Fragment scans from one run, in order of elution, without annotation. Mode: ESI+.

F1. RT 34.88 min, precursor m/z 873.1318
389.2715 | 0.04
533.2567 | 0.07
592.2711 | 0.05
593.2760 | 0.16
594.2784 | 0.06
791.2095 | 0.04
812.1157 | 0.27
813.1110 | 1.00
814.1149 | 0.33
855.1213 | 0.05

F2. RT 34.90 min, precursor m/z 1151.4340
813.1115 | 0.31
814.1156 | 0.13
815.1098 | 0.19
872.1287 | 0.13
873.1325 | 1.00
874.1349 | 0.46
875.1315 | 0.49
876.1336 | 0.16
974.6006 | 0.06
1094.0452 | 0.07

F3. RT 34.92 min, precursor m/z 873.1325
449.1249 | 0.04
533.2578 | 0.05
592.2685 | 0.06
593.2770 | 0.14
594.2827 | 0.05
793.2108 | 0.06
812.1151 | 0.07
813.1110 | 1.00
814.1149 | 0.46
815.1122 | 0.09

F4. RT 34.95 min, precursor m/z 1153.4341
813.1074 | 0.31
814.1104 | 0.11
815.1060 | 0.20
816.1100 | 0.07
872.1257 | 0.12
873.1283 | 1.00
874.1307 | 0.45
875.1277 | 0.47
876.1301 | 0.16
1094.6354 | 0.11

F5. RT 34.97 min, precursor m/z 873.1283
449.1355 | 0.04
533.2531 | 0.05
593.2737 | 0.13
594.2744 | 0.05
793.2075 | 0.05
805.0380 | 0.04
813.1071 | 1.00
814.1104 | 0.44
815.1066 | 0.06
855.1125 | 0.04

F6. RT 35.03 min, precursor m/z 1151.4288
812.1133 | 0.07
813.1064 | 0.31
814.1099 | 0.13
815.1066 | 0.13
871.1296 | 0.11
872.1295 | 0.28
873.1274 | 1.00
874.1296 | 0.41
875.1263 | 0.41
974.5934 | 0.07

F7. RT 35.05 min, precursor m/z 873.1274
391.2835 | 0.04
533.2516 | 0.05
592.2641 | 0.06
593.2739 | 0.16
594.2778 | 0.08
793.2059 | 0.05
812.1113 | 0.26
813.1068 | 1.00
814.1095 | 0.43
815.1057 | 0.09

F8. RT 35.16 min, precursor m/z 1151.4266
811.1101 | 0.17
812.1135 | 0.08
813.1069 | 0.31
814.1127 | 0.14
870.1255 | 0.06
871.1307 | 0.51
872.1299 | 0.34
873.1286 | 1.00
874.1315 | 0.34
974.5705 | 0.07

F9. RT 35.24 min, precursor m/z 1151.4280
811.1091 | 0.16
812.1158 | 0.07
813.1069 | 0.37
814.1093 | 0.12
871.1300 | 0.56
872.1292 | 0.30
873.1279 | 1.00
874.1311 | 0.38
974.6028 | 0.08
1094.9565 | 0.11

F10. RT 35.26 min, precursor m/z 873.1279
391.2837 | 0.05
449.1379 | 0.05
533.2512 | 0.04
592.2635 | 0.05
593.2750 | 0.15
594.2777 | 0.07
812.1124 | 0.20
813.1074 | 1.00
814.1121 | 0.31
827.1248 | 0.04

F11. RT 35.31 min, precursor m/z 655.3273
204.0692 | 0.24
256.9343 | 0.06
257.0515 | 0.05
347.0937 | 0.06
389.3300 | 0.05
405.1361 | 0.10
449.1484 | 0.10
472.9121 | 0.06
493.2756 | 1.00
494.2796 | 0.21

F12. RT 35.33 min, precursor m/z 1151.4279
811.1095 | 0.14
812.1132 | 0.07
813.1068 | 0.38
814.1119 | 0.13
871.1298 | 0.53
872.1290 | 0.27
873.1275 | 1.00
874.1308 | 0.36
974.5264 | 0.10
1095.5371 | 0.08

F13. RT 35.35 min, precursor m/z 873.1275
449.1524 | 0.04
533.2494 | 0.04
592.2640 | 0.04
593.2727 | 0.15
594.2805 | 0.05
791.2085 | 0.04
812.1127 | 0.23
813.1064 | 1.00
814.1096 | 0.31
855.1132 | 0.03

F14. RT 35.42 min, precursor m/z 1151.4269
811.1086 | 0.17
812.1128 | 0.09
813.1069 | 0.37
814.1103 | 0.12
870.1230 | 0.07
871.1302 | 0.55
872.1288 | 0.33
873.1277 | 1.00
874.1312 | 0.35
1094.3672 | 0.09

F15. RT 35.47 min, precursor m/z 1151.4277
811.1076 | 0.17
812.1130 | 0.07
813.1067 | 0.33
814.1116 | 0.13
871.1304 | 0.51
872.1274 | 0.29
873.1274 | 1.00
874.1314 | 0.33
974.5071 | 0.08
1094.3762 | 0.12

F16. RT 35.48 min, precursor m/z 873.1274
263.1764 | 0.03
294.0708 | 0.03
449.1441 | 0.04
592.2692 | 0.05
593.2747 | 0.10
793.2036 | 0.03
812.1118 | 0.22
813.1071 | 1.00
814.1094 | 0.29
842.6841 | 0.04

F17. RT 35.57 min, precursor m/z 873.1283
449.1455 | 0.06
533.2504 | 0.05
593.2742 | 0.14
594.2770 | 0.03
791.2023 | 0.03
805.0601 | 0.03
812.1125 | 0.21
813.1078 | 1.00
814.1108 | 0.35
855.1181 | 0.03

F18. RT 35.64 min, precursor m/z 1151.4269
811.1097 | 0.14
812.1124 | 0.07
813.1079 | 0.35
814.1118 | 0.13
871.1306 | 0.49
872.1281 | 0.30
873.1289 | 1.00
874.1326 | 0.32
974.5838 | 0.08
1095.4575 | 0.07

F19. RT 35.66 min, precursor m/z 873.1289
294.0672 | 0.04
449.1437 | 0.06
472.9444 | 0.04
533.2543 | 0.07
593.2729 | 0.12
594.2762 | 0.07
805.0554 | 0.05
812.1116 | 0.22
813.1077 | 1.00
814.1124 | 0.32

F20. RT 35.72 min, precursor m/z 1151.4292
811.1096 | 0.19
812.1144 | 0.08
813.1086 | 0.35
814.1113 | 0.14
870.1236 | 0.05
871.1314 | 0.51
872.1299 | 0.27
873.1295 | 1.00
874.1326 | 0.34
974.6016 | 0.07

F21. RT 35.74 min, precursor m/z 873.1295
294.0719 | 0.05
389.2987 | 0.05
449.1474 | 0.07
533.2581 | 0.05
592.2647 | 0.07
593.2744 | 0.14
805.0691 | 0.05
812.1114 | 0.21
813.1080 | 1.00
814.1121 | 0.34

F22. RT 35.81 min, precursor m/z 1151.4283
811.1105 | 0.15
812.1144 | 0.06
813.1089 | 0.36
814.1151 | 0.12
871.1321 | 0.49
872.1307 | 0.29
873.1295 | 1.00
874.1326 | 0.33
974.5999 | 0.08
1095.2871 | 0.07

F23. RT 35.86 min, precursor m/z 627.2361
204.0731 | 0.23
204.1578 | 0.06
256.9456 | 0.05
293.9563 | 0.05
294.0983 | 0.04
383.4019 | 0.05
389.2942 | 0.06
449.1379 | 0.07
567.2149 | 1.00
568.2185 | 0.22

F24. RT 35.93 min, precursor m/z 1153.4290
813.1090 | 0.31
814.1108 | 0.15
815.1072 | 0.19
872.1256 | 0.13
873.1294 | 1.00
874.1325 | 0.50
875.1288 | 0.50
876.1302 | 0.17
974.5858 | 0.09
1095.0513 | 0.12

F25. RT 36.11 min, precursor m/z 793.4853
491.2614 | 1.00
492.2648 | 0.27
493.2674 | 0.03
543.2925 | 0.35
544.2958 | 0.11

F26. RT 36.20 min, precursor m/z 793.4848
491.2618 | 1.00
492.2654 | 0.27
493.2679 | 0.04
543.2928 | 0.34
544.2966 | 0.11

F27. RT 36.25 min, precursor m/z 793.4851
491.2618 | 1.00
492.2654 | 0.21
543.2929 | 0.31
544.2964 | 0.09

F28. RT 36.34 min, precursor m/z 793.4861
491.2619 | 1.00
492.2654 | 0.22
543.2931 | 0.32
544.2961 | 0.09

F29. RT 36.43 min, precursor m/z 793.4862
257.0040 | 0.04
389.3108 | 0.04
449.1507 | 0.09
472.9321 | 0.04
489.2471 | 0.09
491.2620 | 1.00
492.2662 | 0.22
543.2933 | 0.29
544.2971 | 0.08
545.3065 | 0.04

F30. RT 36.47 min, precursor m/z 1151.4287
811.1110 | 0.15
812.1131 | 0.08
813.1098 | 0.34
814.1144 | 0.12
871.1334 | 0.52
872.1320 | 0.28
873.1309 | 1.00
874.1340 | 0.30
974.5393 | 0.07
1094.8615 | 0.15

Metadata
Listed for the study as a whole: microalgae, Cladophora, Ascophyllum nodosum, Saccorhiza polyschides
Acquired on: LTQ Orbitrap
Study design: Comparative untargeted metabolomics of ethyl acetate extracts from seven seaweeds and many microalgal strains from a culture collection, to explore chemical diversity across algal groups. A second analysis compares strains within genera, including four Dunaliella tertiolecta strains from different environments.
Material: microalgal culture extract
Strain: CCAP 1001-2
Extract: ethyl acetate
Data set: Exploring the Chemical Space of Seaweeds and Microalgae Using Comparative Metabolomics
Tags: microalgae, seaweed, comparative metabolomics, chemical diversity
